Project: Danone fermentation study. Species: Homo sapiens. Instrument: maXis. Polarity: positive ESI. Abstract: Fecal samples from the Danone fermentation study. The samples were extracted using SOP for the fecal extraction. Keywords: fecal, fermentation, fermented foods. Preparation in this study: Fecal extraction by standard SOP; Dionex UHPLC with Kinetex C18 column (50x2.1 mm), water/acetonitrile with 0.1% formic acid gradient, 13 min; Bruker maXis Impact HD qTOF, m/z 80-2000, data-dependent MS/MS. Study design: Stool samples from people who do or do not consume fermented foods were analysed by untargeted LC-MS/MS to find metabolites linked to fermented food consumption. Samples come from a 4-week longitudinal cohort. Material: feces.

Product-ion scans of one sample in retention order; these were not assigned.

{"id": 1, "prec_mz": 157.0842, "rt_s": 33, "mzs": [77.045, 99.044, 106.991, 108.957, 111.082, 115.959, 125.002, 128.989, 134.945, 134.989, 138.018, 139.071, 140.022, 143.945, 157.085], "intensities": [10, 3, 4, 3, 4, 4, 4, 4, 4, 4, 4, 4, 4, 5, 100]}

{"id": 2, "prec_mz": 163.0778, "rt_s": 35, "mzs": [91.052, 105.034, 106.040, 121.974, 125.060, 127.042, 131.056, 139.817, 144.074, 145.085, 151.041, 152.949, 161.049, 163.074], "intensities": [10, 47, 10, 9, 7, 7, 9, 12, 10, 12, 9, 10, 8, 100]}

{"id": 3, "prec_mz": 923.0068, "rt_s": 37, "mzs": [245.932, 246.924, 247.932, 250.915, 268.920, 271.936, 319.933, 320.920, 321.929, 339.939, 341.933, 451.956, 543.956, 545.966, 565.963, 657.973, 677.974, 678.989, 789.930, 789.992, 790.975, 923.015], "intensities": [5, 6, 15, 4, 4, 4, 7, 4, 15, 4, 7, 6, 4, 6, 9, 5, 30, 5, 5, 46, 4, 100]}

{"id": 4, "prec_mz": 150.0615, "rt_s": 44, "mzs": [86.997, 105.032, 106.034, 115.077, 117.038, 128.016, 128.060, 132.003, 137.024, 150.064], "intensities": [14, 100, 25, 8, 26, 6, 9, 9, 6, 59]}

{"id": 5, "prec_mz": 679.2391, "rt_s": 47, "mzs": [337.106, 365.135, 366.142], "intensities": [54, 100, 14]}

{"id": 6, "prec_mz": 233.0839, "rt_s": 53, "mzs": [99.076, 105.032, 176.015, 178.999, 181.086, 183.863, 187.073, 197.013, 204.077, 205.045, 205.085, 209.072, 215.087, 217.080, 217.103, 219.065], "intensities": [19, 100, 28, 56, 27, 19, 28, 19, 29, 17, 18, 19, 20, 51, 21, 34]}

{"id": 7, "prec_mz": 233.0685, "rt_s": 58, "mzs": [97.991, 105.032, 125.095, 148.988, 154.090, 165.082, 169.030, 179.999, 180.087, 187.071, 192.073, 197.004, 198.028, 205.026, 209.073, 215.021, 218.071, 222.027, 225.067], "intensities": [52, 36, 58, 25, 36, 34, 27, 34, 34, 29, 22, 22, 36, 23, 59, 26, 100, 34, 49]}

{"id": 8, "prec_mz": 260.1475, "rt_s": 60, "mzs": [85.066, 125.097, 129.037, 142.984, 143.106, 162.080, 163.980, 167.086, 171.086, 176.942, 180.091, 185.072, 190.038, 193.081, 199.064, 200.044, 215.038, 217.080, 218.084, 231.083, 242.036, 254.941], "intensities": [6, 14, 7, 7, 25, 8, 7, 7, 51, 7, 100, 10, 7, 10, 15, 6, 7, 15, 7, 14, 8, 7]}

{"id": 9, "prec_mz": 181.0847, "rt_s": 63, "mzs": [111.968, 113.963, 121.096, 125.099, 136.081, 142.947, 155.035, 157.971, 159.970, 163.076, 165.087, 171.087, 173.051, 177.992, 181.083], "intensities": [4, 5, 10, 9, 6, 4, 7, 5, 7, 9, 11, 13, 5, 5, 100]}

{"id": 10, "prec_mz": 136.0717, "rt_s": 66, "mzs": [123.005, 136.072], "intensities": [9, 100]}

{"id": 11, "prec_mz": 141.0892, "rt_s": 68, "mzs": [81.065, 87.947, 95.078, 97.064, 97.970, 98.974, 99.083, 113.094, 113.962, 113.985, 115.978, 117.038, 118.047, 118.942, 123.082, 125.094, 126.044, 127.052, 131.975, 141.090], "intensities": [6, 6, 7, 83, 14, 5, 14, 20, 19, 6, 8, 8, 14, 6, 23, 15, 8, 24, 17, 100]}

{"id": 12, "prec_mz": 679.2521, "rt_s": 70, "mzs": [337.105, 338.109, 365.062, 365.136, 366.142, 367.133, 457.474], "intensities": [75, 11, 6, 100, 23, 6, 4]}

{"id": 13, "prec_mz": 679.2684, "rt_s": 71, "mzs": [177.038, 337.108, 338.104, 338.195, 365.138, 366.141, 367.144, 391.088, 486.061], "intensities": [4, 36, 17, 4, 100, 29, 8, 4, 4]}

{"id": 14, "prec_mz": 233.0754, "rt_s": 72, "mzs": [105.032, 115.100, 125.123, 144.998, 156.979, 158.934, 167.032, 175.015, 175.042, 177.088, 179.002, 181.081, 193.016, 197.010, 200.207, 205.036, 209.033, 215.024, 229.042, 229.997], "intensities": [100, 31, 25, 24, 21, 24, 24, 22, 51, 22, 33, 25, 18, 57, 33, 36, 26, 79, 24, 20]}

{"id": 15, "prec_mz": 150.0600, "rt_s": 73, "mzs": [77.040, 95.081, 104.014, 105.034, 105.072, 106.036, 107.026, 117.036, 124.080, 132.008, 146.993], "intensities": [18, 9, 15, 100, 11, 25, 12, 14, 12, 19, 11]}

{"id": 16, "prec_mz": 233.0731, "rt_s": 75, "mzs": [105.036, 120.080, 133.018, 135.083, 145.023, 158.007, 160.988, 163.029, 169.945, 178.917, 179.010, 197.015, 198.019, 208.922, 209.064, 218.074], "intensities": [100, 44, 33, 48, 35, 63, 48, 46, 67, 46, 83, 42, 38, 37, 71, 69]}

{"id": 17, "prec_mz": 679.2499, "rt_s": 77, "mzs": [337.106, 338.114, 365.136, 366.138], "intensities": [52, 10, 100, 11]}

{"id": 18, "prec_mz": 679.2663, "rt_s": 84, "mzs": [337.105, 338.111, 365.136, 366.140, 367.153, 619.976], "intensities": [58, 14, 100, 30, 4, 4]}

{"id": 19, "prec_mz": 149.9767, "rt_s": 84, "mzs": [80.990, 91.054, 96.974, 105.034, 108.988, 131.049, 132.009, 141.980, 146.021], "intensities": [14, 9, 10, 100, 12, 9, 14, 21, 10]}

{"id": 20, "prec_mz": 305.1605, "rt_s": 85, "mzs": [113.062, 128.941, 140.079, 144.979, 167.023, 183.109, 194.032, 199.167, 200.091, 209.081, 221.897, 240.215, 245.077, 256.970, 267.195, 275.015, 277.012, 279.069, 281.035, 288.908, 289.229, 303.140], "intensities": [78, 54, 56, 66, 51, 83, 71, 59, 59, 71, 61, 44, 80, 56, 85, 46, 78, 54, 63, 49, 44, 100]}

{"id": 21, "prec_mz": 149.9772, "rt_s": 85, "mzs": [104.008, 105.032, 106.039, 118.046, 121.982, 122.022, 125.999, 126.043, 131.011, 131.896, 131.984, 132.005, 136.015, 149.977], "intensities": [7, 100, 9, 6, 7, 5, 9, 5, 6, 5, 5, 5, 9, 50]}

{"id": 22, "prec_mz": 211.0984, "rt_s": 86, "mzs": [83.976, 84.960, 85.068, 98.061, 105.035, 149.059, 149.098, 149.137, 150.039, 150.065, 163.979, 181.038, 188.032, 192.104, 196.122, 201.062], "intensities": [10, 19, 11, 6, 40, 100, 7, 5, 6, 8, 10, 12, 8, 6, 9, 8]}

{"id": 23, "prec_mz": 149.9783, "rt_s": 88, "mzs": [95.046, 105.032, 106.051, 115.009, 122.017, 128.017, 130.967, 132.006, 134.952, 136.966, 143.038, 147.059, 149.977], "intensities": [8, 75, 7, 7, 6, 9, 5, 14, 7, 7, 8, 10, 100]}

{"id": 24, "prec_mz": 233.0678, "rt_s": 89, "mzs": [105.035, 165.096, 180.003, 190.051, 191.035, 196.988, 200.059, 209.063, 215.025, 215.058, 217.062, 218.074, 221.971, 227.022], "intensities": [100, 21, 19, 33, 24, 18, 46, 31, 54, 16, 15, 28, 19, 23]}

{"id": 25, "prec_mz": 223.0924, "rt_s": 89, "mzs": [105.035, 113.058, 137.963, 149.006, 156.980, 161.059, 182.955, 198.102, 215.023, 217.023, 223.093], "intensities": [7, 5, 5, 4, 4, 5, 5, 9, 5, 7, 100]}

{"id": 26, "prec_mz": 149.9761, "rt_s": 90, "mzs": [97.014, 105.034, 106.036, 126.001, 126.039, 127.933, 143.039, 144.987, 146.028, 149.978], "intensities": [8, 87, 4, 7, 6, 6, 5, 8, 5, 100]}

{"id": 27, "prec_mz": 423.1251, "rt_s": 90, "mzs": [82.946, 123.044, 134.985, 139.039, 161.059, 165.059, 207.066, 213.164, 223.091, 225.111, 248.982, 261.094, 266.026, 273.078, 282.141, 291.088, 300.916, 313.024, 318.868, 365.045, 373.013, 378.058], "intensities": [7, 43, 7, 72, 8, 20, 15, 14, 15, 15, 7, 7, 7, 7, 11, 100, 9, 8, 9, 12, 9, 9]}

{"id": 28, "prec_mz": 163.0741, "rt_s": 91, "mzs": [105.034, 107.044, 116.963, 139.977, 140.041, 163.076], "intensities": [45, 11, 4, 6, 13, 100]}

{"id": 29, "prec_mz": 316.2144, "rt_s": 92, "mzs": [105.034, 149.060, 150.063, 316.214], "intensities": [8, 100, 16, 12]}

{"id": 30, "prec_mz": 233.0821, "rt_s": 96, "mzs": [77.041, 105.032, 119.001, 151.042, 165.023, 173.067, 179.002, 184.115, 189.027, 197.010, 215.016, 222.042, 231.119], "intensities": [29, 81, 37, 28, 25, 31, 100, 43, 32, 29, 35, 38, 35]}

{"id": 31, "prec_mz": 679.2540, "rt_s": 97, "mzs": [337.103, 338.110, 365.134, 366.137], "intensities": [67, 13, 100, 29]}

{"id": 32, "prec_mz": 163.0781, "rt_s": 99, "mzs": [79.017, 91.053, 105.033, 106.041, 119.047, 131.034, 135.087, 139.978, 142.036, 143.950, 160.073, 160.989, 163.076], "intensities": [6, 4, 54, 5, 7, 8, 8, 6, 13, 5, 7, 7, 100]}

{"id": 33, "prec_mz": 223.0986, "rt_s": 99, "mzs": [90.976, 109.100, 115.074, 135.085, 163.114, 182.990, 184.050, 198.962, 199.997, 200.975, 217.880], "intensities": [100, 65, 56, 94, 82, 65, 56, 68, 59, 74, 56]}

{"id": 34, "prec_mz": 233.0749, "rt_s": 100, "mzs": [105.034, 123.043, 128.963, 137.096, 139.039, 160.990, 162.994, 173.080, 179.002, 181.019, 191.030, 197.007, 204.879, 208.954, 209.015, 209.069, 212.936, 215.018], "intensities": [100, 47, 47, 42, 53, 30, 28, 45, 33, 31, 38, 78, 44, 47, 28, 48, 50, 59]}

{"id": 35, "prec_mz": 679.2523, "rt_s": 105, "mzs": [337.102, 338.103, 365.137, 366.140], "intensities": [40, 10, 100, 27]}

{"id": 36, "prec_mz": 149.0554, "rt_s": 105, "mzs": [105.033, 106.031, 117.093], "intensities": [100, 8, 6]}

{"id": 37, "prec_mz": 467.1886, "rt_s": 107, "mzs": [105.018, 141.084, 185.085, 194.980, 223.068, 235.053, 236.985, 257.941, 263.063, 267.053, 285.066, 301.117, 323.142, 341.089, 348.071, 351.043, 372.021, 399.726, 409.122, 449.177, 465.198, 467.191], "intensities": [7, 8, 7, 10, 6, 6, 6, 10, 7, 9, 14, 8, 8, 7, 8, 7, 10, 14, 8, 7, 7, 100]}

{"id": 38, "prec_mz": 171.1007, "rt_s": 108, "mzs": [112.008, 117.072, 118.042, 125.097, 127.036, 130.009, 130.063, 132.027, 135.045, 141.059, 142.062, 148.018, 150.007, 152.998, 171.099], "intensities": [8, 11, 9, 5, 7, 8, 12, 8, 7, 7, 7, 15, 5, 5, 100]}

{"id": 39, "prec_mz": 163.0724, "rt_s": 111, "mzs": [102.938, 105.033, 117.050, 130.021, 140.063, 163.076], "intensities": [4, 89, 9, 5, 12, 100]}

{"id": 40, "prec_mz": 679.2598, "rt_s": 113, "mzs": [337.106, 338.111, 365.137, 366.137], "intensities": [54, 7, 100, 22]}

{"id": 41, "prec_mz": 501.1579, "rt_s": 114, "mzs": [137.066, 149.062, 155.994, 167.109, 183.070, 229.061, 266.054, 283.062, 296.048, 317.088, 350.103, 418.170, 423.503, 425.058, 425.135, 433.246, 454.873, 458.524, 459.152, 473.337, 498.163, 501.161], "intensities": [7, 9, 5, 6, 6, 7, 7, 6, 9, 7, 7, 5, 7, 6, 6, 6, 9, 7, 7, 8, 11, 100]}

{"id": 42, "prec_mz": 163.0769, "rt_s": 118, "mzs": [92.054, 105.033, 131.086, 140.039, 143.058, 163.076], "intensities": [6, 100, 6, 9, 7, 69]}

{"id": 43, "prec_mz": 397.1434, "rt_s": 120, "mzs": [83.047, 105.042, 106.033, 149.060, 163.073, 166.922, 167.070, 224.066, 234.087, 239.094, 285.066, 299.063, 304.091, 315.053, 317.089, 321.074, 322.121, 337.109, 338.114, 353.092, 371.085, 397.149], "intensities": [8, 8, 9, 13, 8, 8, 12, 10, 17, 11, 14, 11, 8, 8, 10, 10, 9, 11, 8, 11, 8, 100]}

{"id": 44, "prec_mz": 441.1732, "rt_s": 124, "mzs": [81.069, 153.055, 163.070, 181.058, 197.088, 223.052, 225.113, 233.035, 233.079, 241.120, 249.004, 268.077, 279.101, 309.105, 334.097, 338.117, 357.064, 368.136, 371.081, 423.118, 439.202, 441.175], "intensities": [6, 8, 5, 7, 7, 6, 7, 11, 9, 7, 6, 7, 11, 7, 9, 7, 7, 5, 6, 7, 6, 100]}

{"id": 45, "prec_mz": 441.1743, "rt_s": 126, "mzs": [89.061, 97.043, 126.061, 143.083, 150.985, 169.051, 179.002, 185.044, 194.204, 204.073, 233.080, 245.066, 251.126, 285.299, 288.940, 297.087, 305.092, 313.086, 354.096, 363.085, 373.111, 441.173], "intensities": [5, 5, 6, 6, 4, 4, 6, 6, 6, 4, 6, 5, 5, 5, 5, 6, 5, 6, 7, 6, 5, 100]}

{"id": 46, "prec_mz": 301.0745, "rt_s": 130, "mzs": [95.040, 134.062, 142.981, 143.108, 149.057, 167.090, 173.011, 176.036, 198.034, 205.075, 223.067, 224.961, 225.071, 241.133, 243.083, 259.063, 265.038, 265.080, 265.150, 282.075, 291.110, 301.078], "intensities": [9, 8, 7, 13, 8, 7, 9, 8, 10, 12, 9, 11, 10, 9, 9, 8, 10, 10, 11, 8, 9, 100]}

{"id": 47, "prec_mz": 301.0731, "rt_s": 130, "mzs": [81.071, 105.066, 141.098, 173.143, 179.009, 184.107, 198.155, 198.928, 199.016, 201.125, 202.092, 213.044, 227.096, 235.083, 245.150, 246.148, 253.261, 261.063, 267.923, 299.065, 299.116, 301.076], "intensities": [12, 10, 8, 12, 14, 9, 9, 7, 8, 7, 8, 10, 9, 7, 9, 7, 8, 13, 9, 8, 11, 100]}

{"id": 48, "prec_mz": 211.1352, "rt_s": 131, "mzs": [77.039, 85.064, 95.052, 97.983, 99.041, 100.045, 105.033, 106.036, 133.103, 135.076, 137.060, 138.126, 149.060, 150.062, 151.109, 153.089, 169.123, 180.101, 187.950, 193.125, 195.797, 211.134], "intensities": [5, 7, 11, 4, 8, 6, 32, 5, 7, 5, 7, 5, 100, 9, 5, 13, 33, 10, 5, 7, 4, 22]}

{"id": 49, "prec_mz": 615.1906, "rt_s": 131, "mzs": [123.042, 301.076, 337.104, 337.700, 338.107, 423.105, 487.175], "intensities": [4, 15, 100, 4, 23, 7, 4]}

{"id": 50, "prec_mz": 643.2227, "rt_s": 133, "mzs": [149.060, 185.048, 279.091, 301.088, 338.085, 365.017, 365.097, 365.134, 366.135, 367.139, 369.191, 420.005, 429.124, 484.509, 502.654, 506.116, 522.966, 540.100, 549.150, 549.953, 574.107, 619.486], "intensities": [7, 6, 6, 7, 8, 13, 5, 100, 16, 8, 7, 6, 7, 7, 6, 8, 8, 6, 6, 7, 7, 6]}

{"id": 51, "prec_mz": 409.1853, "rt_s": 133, "mzs": [94.064, 105.030, 107.084, 178.085, 196.081, 227.073, 231.984, 239.068, 241.136, 243.052, 268.080, 301.106, 322.976, 346.083, 351.049, 372.070, 388.065, 391.193, 392.198, 397.325, 407.184, 409.185], "intensities": [11, 14, 9, 9, 9, 10, 8, 9, 10, 15, 11, 12, 9, 8, 11, 9, 9, 25, 28, 10, 21, 100]}

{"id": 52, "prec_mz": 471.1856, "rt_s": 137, "mzs": [105.031, 123.049, 137.058, 163.077, 173.132, 181.045, 196.110, 197.092, 206.032, 229.074, 234.084, 235.096, 252.046, 262.117, 283.154, 337.113, 356.146, 440.164, 441.169, 468.684, 469.171, 471.183], "intensities": [5, 6, 8, 5, 4, 5, 5, 6, 5, 6, 5, 7, 5, 7, 5, 6, 6, 5, 5, 6, 15, 100]}

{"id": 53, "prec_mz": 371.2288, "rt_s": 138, "mzs": [89.058, 92.075, 126.967, 133.085, 148.075, 157.089, 165.085, 177.113, 185.043, 194.979, 200.032, 201.068, 203.072, 215.022, 249.142, 282.083, 283.172, 300.105, 313.134, 327.203, 369.188, 371.230], "intensities": [78, 9, 12, 100, 13, 15, 11, 97, 12, 10, 11, 11, 11, 11, 13, 9, 13, 11, 11, 22, 15, 77]}

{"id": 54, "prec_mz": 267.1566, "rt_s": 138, "mzs": [99.077, 105.031, 123.038, 138.024, 141.054, 159.083, 175.033, 175.979, 178.985, 187.078, 188.033, 191.067, 197.006, 207.068, 208.070, 231.106, 245.048, 249.042, 249.115, 264.304, 265.145, 267.159], "intensities": [2, 4, 3, 3, 2, 4, 4, 5, 5, 3, 3, 4, 3, 5, 4, 6, 3, 3, 16, 3, 3, 100]}

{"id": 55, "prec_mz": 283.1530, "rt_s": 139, "mzs": [105.035, 110.059, 115.943, 121.102, 123.116, 126.096, 171.036, 196.059, 197.007, 206.132, 211.081, 230.137, 240.784, 250.056, 261.113, 265.030, 265.137, 265.247, 270.072, 278.805, 281.135, 283.151], "intensities": [3, 3, 2, 2, 2, 2, 2, 2, 4, 2, 2, 3, 2, 2, 2, 2, 12, 2, 2, 2, 9, 100]}

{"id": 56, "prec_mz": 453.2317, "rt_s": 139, "mzs": [85.027, 140.110, 149.065, 185.013, 192.066, 205.122, 255.077, 259.077, 284.105, 333.027, 350.112, 359.018, 371.118, 389.206, 399.127, 409.182, 435.225, 435.290, 436.233, 440.527, 451.208, 453.230], "intensities": [6, 7, 7, 5, 7, 7, 8, 6, 7, 9, 7, 6, 7, 5, 5, 8, 21, 6, 6, 7, 6, 100]}

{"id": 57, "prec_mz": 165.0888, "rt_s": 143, "mzs": [81.068, 84.959, 95.085, 97.958, 105.071, 107.060, 107.069, 109.050, 121.096, 137.090, 140.066, 142.971, 144.981, 156.025, 165.090], "intensities": [4, 16, 6, 6, 8, 6, 7, 5, 5, 5, 8, 7, 8, 5, 100]}

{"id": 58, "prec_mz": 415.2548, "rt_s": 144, "mzs": [89.060, 107.057, 133.085, 149.062, 159.069, 176.093, 177.110, 197.009, 202.107, 203.110, 211.065, 216.123, 217.124, 233.077, 242.158, 285.156, 299.134, 334.095, 365.701, 387.062, 406.193, 415.259], "intensities": [58, 10, 88, 24, 23, 12, 24, 11, 35, 10, 11, 85, 16, 12, 11, 12, 13, 14, 12, 11, 11, 100]}

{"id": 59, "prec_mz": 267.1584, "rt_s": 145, "mzs": [96.046, 105.035, 109.100, 135.084, 143.964, 145.060, 172.005, 179.148, 181.051, 198.013, 198.974, 209.123, 225.067, 234.101, 234.135, 245.071, 251.126, 251.163, 251.203, 261.039, 263.824, 267.155], "intensities": [9, 10, 8, 9, 6, 7, 10, 14, 9, 7, 8, 10, 7, 9, 7, 13, 7, 8, 7, 7, 7, 100]}

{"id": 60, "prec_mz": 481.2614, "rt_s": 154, "mzs": [84.082, 87.041, 132.058, 145.050, 178.067, 190.062, 205.086, 207.106, 225.084, 253.099, 265.144, 267.121, 267.159, 273.007, 285.016, 285.103, 303.125, 337.122, 339.140, 392.111, 475.129, 481.261], "intensities": [3, 2, 3, 4, 3, 4, 11, 4, 3, 3, 4, 3, 4, 3, 3, 3, 6, 3, 4, 3, 3, 100]}
